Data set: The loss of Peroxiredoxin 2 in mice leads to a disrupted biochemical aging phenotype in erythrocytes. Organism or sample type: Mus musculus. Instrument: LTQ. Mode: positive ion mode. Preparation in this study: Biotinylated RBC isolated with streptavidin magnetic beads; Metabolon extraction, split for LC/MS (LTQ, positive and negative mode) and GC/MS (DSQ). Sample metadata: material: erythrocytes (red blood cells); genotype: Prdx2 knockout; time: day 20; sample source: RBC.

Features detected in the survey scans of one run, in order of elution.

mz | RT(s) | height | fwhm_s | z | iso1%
810.7 | 234 | 2.0e4 | 4 | - | -
805.0 | 234 | 9.4e3 | 5 | - | -
341.1 | 234 | 9.4e3 | 7 | - | -
351.2 | 235 | 9.5e3 | 4 | - | -
370.2 | 235 | 9.4e3 | 9 | - | -
100.2 | 235 | 3.6e4 | 78 | - | -
408.9 | 235 | 1.6e4 | 10 | - | -
805.5 | 235 | 9.8e3 | 7 | - | -
211.1 | 236 | 5.1e4 | 3 | - | -
189.1 | 236 | 4.3e4 | 3 | - | -
242.1 | 236 | 2.5e4 | 3 | - | -
390.3 | 236 | 1.6e4 | 4 | - | -
305.8 | 236 | 1.3e4 | 3 | - | -
403.2 | 236 | 1.2e4 | 6 | - | -
489.3 | 236 | 2.2e4 | 2 | - | -
411.0 | 237 | 4.7e4 | 7 | - | -
303.1 | 237 | 6.7e4 | 2 | - | -
325.2 | 237 | 6.5e4 | 2 | - | -
317.3 | 237 | 3.6e4 | 2 | - | -
304.1 | 237 | 3.4e4 | 3 | - | -
326.2 | 237 | 3.3e4 | 2 | - | -
602.8 | 237 | 1.9e4 | 2 | - | -
626.9 | 237 | 1.7e4 | 2 | 1 | 27
605.0 | 237 | 1.5e4 | 1 | 1 | 39
387.3 | 237 | 1.3e4 | 6 | - | -
414.1 | 237 | 1.2e4 | 2 | - | -
620.4 | 237 | 1.2e4 | 2 | - | -
404.0 | 237 | 1.2e4 | 3 | - | -
300.2 | 238 | 3.4e4 | 2 | - | -
386.2 | 238 | 1.4e4 | 2 | - | -
389.3 | 238 | 1.1e4 | 3 | - | -
406.2 | 238 | 1.1e4 | 4 | - | -
190.1 | 238 | 6.1e4 | 4 | - | -
221.1 | 238 | 2.6e4 | 3 | - | -
409.2 | 238 | 1.8e4 | 2 | - | -
273.1 | 238 | 5.4e4 | 2 | - | -
227.1 | 238 | 5.1e4 | 3 | - | -
245.1 | 238 | 4.9e4 | 3 | - | -
259.1 | 238 | 3.4e4 | 2 | - | -
191.1 | 238 | 3.2e4 | 40 | - | -
